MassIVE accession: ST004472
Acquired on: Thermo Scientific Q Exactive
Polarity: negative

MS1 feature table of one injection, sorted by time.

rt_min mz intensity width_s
12.32 118.083 1.5e5 17
12.33 167.136 1.2e5 11
12.33 121.032 1.1e5 31
12.33 134.047 4.7e5 2
12.34 73.020 4.3e5 5
12.34 148.051 5.0e5 3
12.34 228.081 3.8e5 22
12.34 565.228 1.9e5 38
12.34 156.027 1.5e5 2
12.35 114.936 1.1e5 9
12.35 184.994 8.9e5 5
12.36 105.003 1.4e5 14
12.37 134.047 5.4e5 6
12.37 266.086 1.5e5 7
12.38 119.035 1.9e5 16
12.39 156.027 1.2e5 13
12.39 185.158 6.9e5 8
12.39 148.051 4.8e5 8
12.39 245.223 2.0e5 6
12.39 152.046 1.3e5 15
12.40 143.107 3.0e5 109
12.41 227.086 2.2e5 52
12.41 376.066 1.8e5 9
12.41 393.141 1.1e5 39
12.41 74.999 4.6e5 2
12.41 414.164 1.4e5 14
12.42 123.005 1.1e5 3
12.43 73.020 3.8e5 2
12.44 184.992 2.5e5 2
12.44 128.035 5.1e5 3
12.44 92.007 2.1e5 2
12.44 74.003 1.3e5 2
12.45 77.015 1.3e5 13
12.45 73.020 2.9e5 6
12.46 114.056 2.4e5 36
12.47 200.020 7.2e5 7
12.47 184.994 4.4e5 2
12.47 220.945 2.7e5 2
12.47 244.972 1.4e5 2
12.48 98.007 2.4e5 23
12.48 156.030 1.8e5 7
12.48 112.040 1.8e5 8
12.50 184.997 3.9e5 4
12.50 92.007 1.1e5 4
12.50 244.978 1.1e5 4
12.51 125.018 4.6e5 19
12.51 220.949 2.6e5 4
12.51 221.154 1.4e5 1
12.52 207.051 3.3e5 8
12.52 92.063 1.2e5 3
12.53 362.102 2.0e5 7
12.55 185.155 2.6e5 5
12.56 224.023 5.9e5 10
12.56 336.060 1.5e5 8
12.58 92.928 1.4e5 18
12.59 119.947 2.6e5 15
12.60 152.986 1.6e5 10
12.61 136.051 4.8e5 1
12.64 102.056 3.4e5 32
12.64 261.067 1.4e5 24
12.65 246.056 1.1e5 13
12.69 259.129 3.6e5 16
12.70 145.071 1.4e5 3
12.72 101.060 2.3e5 2
12.74 304.061 3.0e5 13
12.74 253.086 2.9e5 8
12.74 229.991 3.3e5 12
12.74 166.996 1.6e5 14
12.74 303.001 1.2e5 13
12.75 94.980 8.9e5 89
12.75 166.022 1.1e5 8
12.77 327.046 1.5e5 11
12.77 513.074 1.1e5 7
12.77 330.020 2.7e5 10
12.77 491.093 1.2e5 6
12.79 144.959 2.1e5 8
12.80 136.051 2.4e5 30
12.80 166.014 1.6e5 10
12.80 101.060 2.4e5 2
12.83 269.002 2.4e5 10
12.84 320.073 1.4e5 9
12.84 356.171 1.1e5 54
12.88 254.015 1.5e5 36
12.88 208.934 1.4e5 20
12.88 390.134 1.1e5 11
12.89 159.030 7.3e5 11
12.89 235.953 4.9e5 25
12.89 290.088 1.7e5 8
12.96 172.958 1.2e5 39
12.96 376.066 2.3e5 10
12.97 309.040 2.6e5 9
12.98 161.045 4.2e5 8
13.00 124.010 1.1e5 9
13.01 348.087 7.1e5 7
13.01 362.102 1.5e5 8
13.01 243.092 1.1e5 9
13.01 99.006 2.5e5 63
13.01 250.981 1.2e5 21
13.08 224.023 4.5e5 9
13.08 192.990 1.2e5 12
13.10 278.000 5.0e5 41
13.10 253.086 4.4e5 7
13.10 320.047 2.1e5 40
13.10 190.015 1.3e5 19
13.14 152.986 1.8e5 9
13.17 145.070 4.5e5 9
13.17 166.996 1.7e5 10
13.17 227.936 1.7e5 10
13.17 141.070 1.2e5 36
13.17 101.057 1.1e5 9
13.17 175.047 1.1e5 7
13.20 105.989 9.1e5 77
13.20 229.991 4.4e5 10
13.20 269.002 2.3e5 7
13.20 332.992 1.6e5 7
13.20 159.066 1.5e5 12
13.22 144.957 3.7e5 8
13.22 277.049 2.2e5 9
13.22 151.018 1.4e5 17
13.22 306.048 1.3e5 26
13.25 324.050 1.2e5 10
13.28 119.976 4.2e5 29
13.28 249.052 1.9e5 9
13.28 153.981 1.8e5 10
13.28 245.114 1.5e5 17
13.28 139.984 1.1e5 9
13.30 88.040 8.7e5 29
13.30 83.025 7.4e5 76
13.30 280.028 2.5e5 13
13.30 398.123 1.8e5 17
13.30 165.040 1.7e5 32
13.30 122.975 1.3e5 27
13.30 234.062 1.3e5 7
13.30 187.973 1.2e5 7
13.32 203.028 8.2e5 11
13.32 200.054 7.3e5 17
13.32 259.091 7.1e5 11
13.32 304.134 2.9e5 13
13.32 114.936 1.9e5 40
13.32 292.016 1.9e5 13
13.32 176.009 1.6e5 14
13.32 334.063 1.3e5 13
13.32 374.093 1.3e5 14
13.34 72.009 8.9e5 19
13.34 201.071 2.7e5 25
13.34 260.062 1.1e5 18
13.34 231.087 1.1e5 17
13.36 302.045 2.8e5 18
13.36 86.024 2.4e5 25
13.36 119.048 1.5e5 19
13.36 125.900 1.4e5 23
13.39 132.868 5.5e5 11
13.39 134.894 5.5e5 61
13.39 118.011 5.1e5 9
13.39 118.093 4.2e5 12
13.39 134.865 3.9e5 9
13.39 145.050 3.8e5 11
13.39 123.902 3.7e5 34
13.39 273.052 3.6e5 8
13.39 148.991 2.1e5 7
13.39 136.891 2.1e5 60
13.39 136.863 1.6e5 11
13.39 224.803 1.6e5 12
13.39 207.080 1.3e5 8
13.39 226.801 1.2e5 9
13.39 140.965 1.1e5 24
13.41 115.040 6.1e5 114
13.41 202.072 3.0e5 8
13.41 231.098 2.7e5 9
13.41 308.098 2.3e5 17
13.41 116.928 2.0e5 33
13.41 135.030 1.6e5 31
13.44 362.102 1.1e5 9
13.46 202.026 2.4e5 59
13.46 195.077 1.5e5 12
13.46 171.066 1.3e5 22
13.46 225.016 1.2e5 7
13.46 207.073 1.2e5 14
13.48 170.045 3.9e5 7
13.48 230.039 1.4e5 7
13.48 286.102 1.2e5 9
13.48 100.077 1.1e5 7
13.50 92.975 3.4e5 76
13.50 404.104 2.8e5 9
13.50 316.140 1.2e5 13
13.50 116.035 1.2e5 35
13.52 244.113 7.7e5 71
13.52 250.992 6.5e5 6
13.52 256.082 6.3e5 7
13.52 99.009 3.6e5 9
13.52 130.998 3.2e5 19
13.52 313.113 2.6e5 8
13.52 259.057 1.9e5 14
13.52 410.563 1.5e5 9
13.52 275.113 1.4e5 10
13.52 302.124 1.3e5 9
13.52 208.057 1.3e5 9
13.52 138.970 1.2e5 7
13.52 189.088 1.2e5 10
13.52 156.027 1.1e5 19
